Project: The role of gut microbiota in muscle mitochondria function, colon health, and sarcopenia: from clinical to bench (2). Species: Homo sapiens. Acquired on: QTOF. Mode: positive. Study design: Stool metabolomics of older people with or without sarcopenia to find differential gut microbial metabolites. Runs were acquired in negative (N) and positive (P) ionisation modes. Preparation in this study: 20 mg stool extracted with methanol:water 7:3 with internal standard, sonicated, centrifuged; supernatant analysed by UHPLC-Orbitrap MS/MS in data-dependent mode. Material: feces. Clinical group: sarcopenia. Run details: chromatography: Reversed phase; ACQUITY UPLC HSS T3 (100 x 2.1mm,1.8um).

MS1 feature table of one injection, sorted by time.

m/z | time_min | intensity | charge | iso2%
113.097 | 3.96 | 3.5e2 | - | -
119.085 | 3.96 | 3.1e2 | - | -
215.127 | 3.96 | 2.8e2 | - | -
125.096 | 3.96 | 6.7e2 | - | -
528.781 | 3.96 | 5.4e2 | - | -
279.158 | 3.96 | 5.3e2 | - | -
323.184 | 3.96 | 4.4e2 | - | -
255.159 | 3.97 | 6.7e2 | - | -
281.174 | 3.97 | 5.8e2 | - | -
509.372 | 3.97 | 5.7e2 | - | -
107.086 | 3.97 | 5.1e2 | - | -
163.112 | 3.97 | 4.5e2 | - | -
255.191 | 3.97 | 3.6e2 | - | -
567.799 | 3.98 | 4.4e2 | - | -
379.249 | 3.99 | 1.1e3 | - | -
381.727 | 3.99 | 1.0e3 | 2 | -
269.206 | 3.99 | 9.3e2 | 2 | -
384.205 | 3.99 | 5.5e2 | - | -
93.070 | 3.99 | 4.6e2 | - | -
239.164 | 4.00 | 4.9e2 | - | -
381.190 | 4.00 | 2.9e2 | - | -
1062.623 | 4.01 | 1.2e3 | 1 | -
531.816 | 4.01 | 7.7e2 | - | -
1067.577 | 4.01 | 5.3e2 | - | -
534.293 | 4.01 | 5.1e2 | - | -
302.138 | 4.01 | 4.0e2 | - | -
385.105 | 4.01 | 3.9e2 | - | -
278.036 | 4.01 | 3.9e2 | - | -
202.050 | 4.01 | 1.1e3 | - | -
364.175 | 4.01 | 8.9e2 | - | -
550.795 | 4.01 | 8.4e2 | - | -
196.033 | 4.01 | 3.4e2 | - | -
177.948 | 4.01 | 3.1e2 | - | -
210.113 | 4.01 | 2.9e2 | - | -
141.040 | 4.01 | 2.9e2 | - | -
829.437 | 4.02 | 6.9e2 | - | -
329.140 | 4.02 | 6.2e2 | - | -
553.272 | 4.02 | 4.7e2 | - | -
158.118 | 4.02 | 4.4e2 | - | -
310.163 | 4.02 | 2.8e2 | - | -
